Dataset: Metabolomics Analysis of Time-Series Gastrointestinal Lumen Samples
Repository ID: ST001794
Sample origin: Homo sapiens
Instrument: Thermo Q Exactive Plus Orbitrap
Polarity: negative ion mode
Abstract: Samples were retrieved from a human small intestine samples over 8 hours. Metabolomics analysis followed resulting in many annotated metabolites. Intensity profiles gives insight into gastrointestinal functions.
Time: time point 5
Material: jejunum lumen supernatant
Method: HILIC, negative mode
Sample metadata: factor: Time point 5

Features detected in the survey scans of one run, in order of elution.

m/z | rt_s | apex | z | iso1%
113.023 | 533 | 3.0e5 | - | -
216.098 | 533 | 2.9e5 | - | -
102.054 | 533 | 2.5e5 | - | -
130.046 | 533 | 1.9e5 | - | -
533.134 | 533 | 1.8e5 | 1 | 29
637.182 | 533 | 1.7e5 | 1 | 29
323.130 | 533 | 1.5e5 | - | -
353.035 | 533 | 1.2e5 | - | -
321.117 | 533 | 1.2e5 | - | -
513.161 | 533 | 1.1e5 | - | -
490.175 | 533 | 1.1e5 | - | -
483.115 | 533 | 9.7e4 | - | -
391.182 | 533 | 9.4e4 | - | -
105.073 | 534 | 5.5e5 | - | -
308.991 | 534 | 1.5e5 | - | -
305.067 | 534 | 1.4e5 | - | -
217.082 | 535 | 3.2e5 | 1 | 14
289.017 | 535 | 3.0e5 | 1 | 11
275.021 | 535 | 1.9e5 | - | -
307.047 | 536 | 9.9e4 | - | -
174.087 | 537 | 5.1e5 | - | -
175.071 | 537 | 2.8e5 | - | -
131.081 | 537 | 2.5e5 | - | -
286.188 | 537 | 1.9e5 | - | -
87.007 | 537 | 2.3e5 | - | -
215.032 | 537 | 2.2e5 | - | -
209.065 | 537 | 1.1e5 | - | -
321.062 | 537 | 1.1e5 | - | -
111.007 | 538 | 5.2e5 | 1 | 7
173.008 | 538 | 3.8e5 | - | -
72.991 | 538 | 1.8e5 | - | -
230.912 | 538 | 9.5e4 | - | -
71.012 | 538 | 6.8e5 | 1 | 3
84.269 | 538 | 1.0e5 | - | -
556.163 | 538 | 4.7e5 | 1 | 19
558.180 | 538 | 1.1e5 | - | -
101.023 | 539 | 6.1e5 | - | -
97.028 | 539 | 9.2e4 | - | -
221.065 | 539 | 3.6e5 | 1 | 10
202.082 | 539 | 2.4e5 | - | -
455.101 | 539 | 1.7e5 | 1 | 11
533.171 | 539 | 1.5e5 | - | -
389.129 | 539 | 4.8e5 | 1 | 17
377.084 | 539 | 2.3e5 | - | -
281.087 | 539 | 1.5e5 | - | -
683.223 | 539 | 1.4e5 | 1 | 25
287.135 | 539 | 1.2e5 | - | -
263.076 | 539 | 9.2e4 | - | -
477.145 | 540 | 3.8e5 | 1 | 25
298.085 | 540 | 1.8e5 | - | -
457.118 | 540 | 1.0e5 | - | -
227.936 | 541 | 3.5e5 | - | -
65.013 | 541 | 1.2e5 | - | -
133.007 | 542 | 4.2e5 | - | -
135.017 | 542 | 5.7e5 | - | -
101.023 | 542 | 4.7e5 | - | -
133.008 | 542 | 3.8e5 | - | -
132.985 | 543 | 3.9e5 | - | -
329.108 | 543 | 1.9e5 | - | -
101.023 | 544 | 4.1e5 | - | -
463.129 | 544 | 1.6e5 | - | -
353.072 | 544 | 1.3e5 | 1 | 16
289.017 | 544 | 5.2e5 | - | -
133.040 | 544 | 3.4e5 | - | -
344.156 | 544 | 1.2e5 | 1 | 11
132.984 | 544 | 3.9e5 | - | -
258.181 | 544 | 1.1e5 | 1 | 12
286.188 | 545 | 1.6e5 | 1 | 16
133.041 | 545 | 4.5e5 | 1 | 5
112.984 | 545 | 3.8e5 | - | -
71.012 | 545 | 5.0e5 | - | -
171.005 | 545 | 1.8e5 | - | -
116.024 | 545 | 9.1e4 | - | -
132.985 | 546 | 3.9e5 | - | -
133.039 | 546 | 1.6e5 | - | -
224.076 | 546 | 1.1e5 | - | -
477.145 | 546 | 8.4e5 | 1 | 20
379.100 | 546 | 2.6e5 | - | -
75.007 | 546 | 2.0e5 | - | -
509.171 | 546 | 1.3e5 | 1 | 26
381.097 | 547 | 9.5e4 | - | -
133.003 | 547 | 1.1e5 | - | -
132.983 | 548 | 2.5e5 | - | -
317.054 | 548 | 4.7e5 | 1 | 11
133.007 | 548 | 4.0e5 | - | -
87.007 | 548 | 1.9e5 | - | -
133.019 | 549 | 3.6e5 | - | -
175.071 | 549 | 1.5e5 | - | -
133.039 | 550 | 2.8e5 | - | -
246.108 | 550 | 1.6e5 | 1 | 7
335.059 | 550 | 1.1e5 | - | -
161.044 | 550 | 4.8e5 | - | -
611.203 | 551 | 2.2e5 | 1 | 26
258.181 | 551 | 1.8e5 | - | -
535.186 | 551 | 2.3e5 | - | -
133.041 | 551 | 4.0e5 | - | -
133.007 | 552 | 3.8e5 | - | -
135.028 | 553 | 8.5e5 | - | -
113.023 | 553 | 2.3e5 | - | -
135.028 | 553 | 8.6e5 | - | -
133.007 | 553 | 3.7e5 | - | -
349.187 | 553 | 1.3e5 | - | -
161.044 | 554 | 5.4e5 | - | -
347.058 | 554 | 1.5e5 | - | -
202.082 | 554 | 1.2e5 | - | -
247.093 | 554 | 3.2e5 | 1 | 11
65.013 | 554 | 1.3e5 | - | -
333.141 | 554 | 1.0e5 | - | -
132.984 | 554 | 3.9e5 | - | -
112.984 | 555 | 3.7e5 | - | -
101.023 | 555 | 3.4e5 | - | -
133.007 | 555 | 3.7e5 | - | -
203.066 | 555 | 1.1e5 | - | -
259.043 | 555 | 9.6e4 | - | -
133.040 | 556 | 3.9e5 | - | -
205.082 | 556 | 1.3e5 | - | -
161.044 | 556 | 5.1e5 | - | -
112.984 | 556 | 3.7e5 | - | -
341.108 | 556 | 1.9e5 | 1 | 20
133.040 | 557 | 3.8e5 | - | -
232.093 | 557 | 1.0e5 | 1 | 7
377.167 | 557 | 1.1e5 | - | -
161.055 | 558 | 1.8e5 | - | -
132.986 | 558 | 3.3e5 | - | -
161.044 | 558 | 5.2e5 | - | -
71.012 | 558 | 4.6e5 | - | -
133.040 | 558 | 4.3e5 | 1 | 6
133.007 | 558 | 3.8e5 | - | -
244.166 | 559 | 9.5e4 | - | -
132.029 | 559 | 6.5e5 | 1 | 6
274.104 | 559 | 3.7e5 | - | -
133.038 | 559 | 1.4e5 | - | -
236.022 | 560 | 2.7e5 | 1 | 10
549.166 | 560 | 1.3e5 | - | -
133.007 | 560 | 4.1e5 | - | -
275.088 | 560 | 8.7e5 | 1 | 12
133.008 | 560 | 4.4e5 | - | -
132.984 | 560 | 4.0e5 | - | -
308.991 | 560 | 1.1e5 | - | -
293.086 | 561 | 1.3e5 | - | -
189.050 | 561 | 1.2e5 | - | -
161.044 | 561 | 5.2e5 | - | -
101.023 | 561 | 3.6e5 | - | -
91.058 | 561 | 2.9e5 | - | -
134.041 | 561 | 2.8e5 | - | -
113.023 | 561 | 2.5e5 | - | -
291.052 | 561 | 2.2e5 | - | -
250.092 | 561 | 1.1e5 | - | -
135.028 | 562 | 9.0e5 | - | -
71.012 | 562 | 5.2e5 | - | -
387.113 | 562 | 3.2e5 | 1 | 19
176.055 | 562 | 1.2e5 | - | -
159.009 | 562 | 1.0e5 | - | -
133.016 | 562 | 7.5e5 | - | -
133.019 | 562 | 3.5e5 | - | -
71.012 | 563 | 4.9e5 | - | -
333.062 | 563 | 1.5e5 | - | -
133.041 | 563 | 4.0e5 | - | -
233.077 | 563 | 3.2e5 | 1 | 9
461.150 | 564 | 7.2e5 | 1 | 18
332.109 | 564 | 9.2e4 | - | -
71.012 | 565 | 5.1e5 | - | -
72.991 | 565 | 1.7e5 | - | -
415.144 | 565 | 1.1e5 | 1 | 25
260.088 | 565 | 3.6e5 | 1 | 9
133.018 | 565 | 3.5e5 | - | -
161.055 | 565 | 2.4e5 | - | -
513.121 | 565 | 1.2e5 | 1 | 22
132.029 | 566 | 6.6e5 | - | -
232.093 | 567 | 2.4e5 | - | -
133.041 | 567 | 3.9e5 | - | -
133.007 | 567 | 3.5e5 | - | -
112.984 | 567 | 3.1e5 | - | -
549.166 | 567 | 2.9e5 | 1 | 27
75.007 | 567 | 2.4e5 | - | -
601.137 | 567 | 2.0e5 | 1 | 24
261.072 | 567 | 1.4e5 | - | -
176.934 | 568 | 3.5e5 | - | -
132.029 | 568 | 5.4e5 | - | -
135.017 | 568 | 4.6e5 | - | -
132.983 | 568 | 3.3e5 | - | -
194.945 | 568 | 6.4e5 | - | -
314.904 | 568 | 1.8e5 | - | -
132.866 | 568 | 1.6e5 | - | -
412.881 | 568 | 1.1e5 | - | -
292.922 | 568 | 9.0e4 | - | -
161.044 | 569 | 5.2e5 | - | -
289.032 | 569 | 4.5e5 | 1 | 10
132.985 | 569 | 3.8e5 | - | -
113.023 | 569 | 2.5e5 | - | -
87.007 | 569 | 2.1e5 | - | -
133.039 | 569 | 2.0e5 | - | -
207.013 | 569 | 2.0e5 | - | -
131.033 | 569 | 1.5e5 | - | -
134.863 | 569 | 1.1e5 | - | -
291.011 | 569 | 9.5e4 | - | -
293.044 | 569 | 3.3e5 | - | -
219.061 | 569 | 2.1e5 | 1 | 7
237.061 | 569 | 1.9e5 | 1 | 13
274.104 | 569 | 1.3e5 | - | -
252.972 | 569 | 1.4e5 | - | -
133.042 | 570 | 2.6e5 | - | -
233.077 | 570 | 1.2e5 | - | -
216.927 | 570 | 1.1e5 | - | -
112.984 | 570 | 2.5e5 | - | -
133.008 | 571 | 3.7e5 | - | -
132.983 | 571 | 3.3e5 | - | -
232.093 | 571 | 2.5e5 | 1 | 5
191.065 | 571 | 1.9e5 | 1 | 14
71.012 | 571 | 4.4e5 | - | -
101.023 | 571 | 3.4e5 | - | -
159.092 | 571 | 3.2e5 | - | -
133.016 | 572 | 5.7e5 | - | -
335.074 | 572 | 2.8e5 | 1 | 13
355.087 | 572 | 1.1e5 | - | -
124.039 | 572 | 9.8e4 | - | -
317.109 | 572 | 9.4e4 | - | -
259.104 | 573 | 2.3e5 | 1 | 12
112.984 | 573 | 3.2e5 | - | -
218.077 | 573 | 1.4e5 | - | -
292.114 | 574 | 1.5e5 | - | -
159.092 | 574 | 8.8e5 | - | -
71.012 | 574 | 4.4e5 | - | -
132.984 | 574 | 3.7e5 | 1 | 6
549.165 | 574 | 1.4e5 | 1 | 26
261.072 | 574 | 9.1e4 | - | -
78.957 | 575 | 5.2e5 | - | -
158.086 | 575 | 9.4e4 | - | -
192.058 | 576 | 5.7e5 | - | -
179.141 | 576 | 3.5e5 | - | -
154.061 | 576 | 3.2e5 | - | -
132.985 | 576 | 3.1e5 | - | -
133.042 | 576 | 2.7e5 | - | -
113.023 | 576 | 2.2e5 | - | -
174.100 | 576 | 1.8e5 | - | -
271.081 | 576 | 1.1e5 | - | -
138.125 | 576 | 1.7e5 | - | -
347.215 | 576 | 1.5e5 | 1 | 8
156.076 | 576 | 1.4e5 | - | -
241.091 | 576 | 1.5e5 | 1 | 7
260.088 | 576 | 1.2e5 | - | -
135.017 | 576 | 3.5e5 | - | -
89.023 | 577 | 7.1e5 | - | -
159.092 | 577 | 8.3e5 | - | -
112.984 | 577 | 3.0e5 | - | -
132.984 | 577 | 3.7e5 | - | -
218.077 | 577 | 2.4e5 | 1 | 5
241.011 | 577 | 2.2e5 | - | -
289.114 | 577 | 1.6e5 | - | -
259.022 | 577 | 1.5e5 | - | -
361.135 | 577 | 1.1e5 | - | -
133.007 | 578 | 3.6e5 | - | -
133.007 | 578 | 3.4e5 | - | -
133.040 | 578 | 3.1e5 | - | -
227.936 | 578 | 8.9e4 | - | -
549.166 | 579 | 7.4e5 | 1 | 25
637.182 | 579 | 1.7e5 | 1 | 24
101.023 | 579 | 2.9e5 | - | -
161.044 | 579 | 5.0e5 | - | -
153.147 | 579 | 3.5e5 | - | -
159.092 | 580 | 6.6e5 | - | -
133.008 | 580 | 3.9e5 | - | -
193.059 | 580 | 9.3e4 | - | -
112.984 | 580 | 3.2e5 | 1 | 4
133.042 | 581 | 2.8e5 | - | -
383.118 | 582 | 4.3e5 | 1 | 19
637.182 | 583 | 5.3e5 | 1 | 25
133.042 | 583 | 3.1e5 | 1 | 3
503.160 | 583 | 3.0e5 | 1 | 21
695.223 | 583 | 1.7e5 | 1 | 30
539.137 | 583 | 1.2e5 | - | -
132.985 | 583 | 3.1e5 | - | -
133.093 | 583 | 2.0e5 | - | -
601.137 | 583 | 1.5e5 | 1 | 22
258.038 | 583 | 3.6e5 | - | -
133.007 | 583 | 3.6e5 | - | -
101.023 | 583 | 2.8e5 | - | -
244.140 | 584 | 1.8e5 | 1 | 12
135.047 | 585 | 6.0e5 | - | -
398.214 | 585 | 1.2e5 | - | -
132.984 | 585 | 3.2e5 | - | -
133.019 | 585 | 2.8e5 | - | -
135.028 | 586 | 7.5e5 | - | -
161.044 | 586 | 4.6e5 | - | -
133.007 | 586 | 3.5e5 | - | -
278.098 | 586 | 3.4e5 | 1 | 10
133.040 | 586 | 3.4e5 | - | -
282.120 | 586 | 3.8e5 | 1 | 11
135.047 | 587 | 5.6e5 | - | -
216.134 | 587 | 1.3e5 | - | -
191.051 | 587 | 9.0e4 | - | -
96.968 | 587 | 5.2e5 | - | -
347.058 | 588 | 1.2e5 | 1 | 16
133.042 | 588 | 2.4e5 | - | -
132.985 | 588 | 3.0e5 | - | -
132.983 | 588 | 2.7e5 | - | -
133.039 | 588 | 2.6e5 | - | -
135.028 | 589 | 6.9e5 | - | -
112.984 | 589 | 3.6e5 | - | -
284.124 | 589 | 1.9e5 | 1 | 13
341.108 | 590 | 4.9e5 | 1 | 14
533.171 | 590 | 2.0e5 | 1 | 19
87.007 | 590 | 1.6e5 | - | -
475.129 | 590 | 1.2e5 | 1 | 25
377.084 | 590 | 9.6e4 | - | -
357.103 | 590 | 1.7e5 | 1 | 16
246.145 | 590 | 1.3e5 | 1 | 14
102.932 | 590 | 1.3e5 | - | -
101.023 | 591 | 2.7e5 | 1 | 6
146.922 | 591 | 2.4e5 | - | -
71.012 | 591 | 3.1e5 | - | -
192.927 | 591 | 1.8e5 | - | -
325.076 | 591 | 1.4e5 | 1 | 12
96.968 | 591 | 4.3e5 | - | -
133.007 | 593 | 2.8e5 | - | -
302.146 | 593 | 2.1e5 | 1 | 13
96.968 | 593 | 4.1e5 | - | -
202.118 | 593 | 1.7e5 | 1 | 15
355.087 | 593 | 9.7e4 | - | -
259.022 | 594 | 2.5e5 | - | -
274.140 | 594 | 1.5e5 | 1 | 8
161.044 | 595 | 4.5e5 | - | -
101.023 | 595 | 2.8e5 | - | -
667.124 | 595 | 1.7e5 | - | -
87.007 | 595 | 1.6e5 | - | -
401.045 | 595 | 1.3e5 | - | -
83.264 | 595 | 9.9e4 | - | -
71.012 | 595 | 4.2e5 | - | -
133.041 | 596 | 3.2e5 | - | -
71.012 | 596 | 3.4e5 | - | -
133.007 | 596 | 3.2e5 | - | -
132.983 | 596 | 3.0e5 | - | -
65.013 | 596 | 9.4e4 | - | -
133.007 | 597 | 3.5e5 | - | -
260.136 | 597 | 2.0e5 | 1 | 5
124.039 | 597 | 9.0e4 | - | -
357.103 | 598 | 5.5e5 | 1 | 13
101.023 | 598 | 2.8e5 | - | -
289.017 | 598 | 2.7e5 | - | -
227.936 | 598 | 1.5e5 | - | -
317.157 | 598 | 1.3e5 | - | -
347.058 | 598 | 1.0e5 | - | -
112.984 | 598 | 3.4e5 | - | -
133.007 | 598 | 3.4e5 | - | -
232.129 | 598 | 1.2e5 | - | -
161.044 | 598 | 4.5e5 | - | -
288.130 | 599 | 1.0e5 | - | -
96.968 | 599 | 3.5e5 | - | -
503.160 | 599 | 1.1e5 | - | -
133.008 | 599 | 3.9e5 | - | -
133.039 | 599 | 2.4e5 | - | -
389.033 | 600 | 2.0e5 | - | -
132.985 | 600 | 3.1e5 | - | -
112.984 | 601 | 3.4e5 | - | -
369.055 | 601 | 1.2e5 | 1 | 9
243.041 | 601 | 3.3e5 | 1 | 7
549.166 | 601 | 1.5e5 | 1 | 22
112.984 | 601 | 2.8e5 | - | -
75.007 | 601 | 1.7e5 | - | -
135.028 | 602 | 4.1e5 | - | -
96.968 | 602 | 3.2e5 | - | -
133.019 | 602 | 2.8e5 | - | -
87.007 | 602 | 1.4e5 | - | -
191.018 | 602 | 6.4e5 | 1 | 7
132.985 | 602 | 2.9e5 | - | -
133.039 | 602 | 1.7e5 | - | -
252.963 | 602 | 1.2e5 | - | -
133.020 | 602 | 1.1e5 | - | -
465.018 | 603 | 8.2e5 | 1 | 15
304.981 | 603 | 2.8e5 | - | -
275.021 | 603 | 2.8e5 | - | -
289.023 | 603 | 2.7e5 | 1 | 4
307.047 | 603 | 2.3e5 | - | -
196.930 | 603 | 2.0e5 | - | -
195.926 | 603 | 1.9e5 | - | -
176.915 | 603 | 1.8e5 | - | -
336.858 | 603 | 1.4e5 | - | -
161.005 | 603 | 1.0e5 | - | -
346.813 | 603 | 9.1e4 | - | -
333.062 | 604 | 2.8e5 | - | -
97.958 | 604 | 2.5e5 | - | -
79.956 | 604 | 1.1e5 | - | -
314.876 | 604 | 9.7e4 | - | -
230.981 | 604 | 9.6e4 | - | -
133.008 | 604 | 2.4e5 | - | -
237.887 | 604 | 9.0e4 | - | -
89.023 | 605 | 7.2e5 | - | -
307.150 | 605 | 1.9e5 | 1 | 15
207.013 | 605 | 1.0e5 | - | -
133.042 | 605 | 2.2e5 | - | -
96.968 | 606 | 2.4e5 | - | -
164.934 | 606 | 1.0e5 | - | -
711.219 | 607 | 2.3e5 | 1 | 27
701.190 | 607 | 2.1e5 | 1 | 27
665.213 | 607 | 2.3e5 | 1 | 28
387.939 | 607 | 1.3e5 | - | -
388.935 | 607 | 1.2e5 | 1 | 35
70.997 | 607 | 9.7e4 | - | -
386.938 | 607 | 2.9e5 | - | -
200.988 | 607 | 2.3e5 | - | -
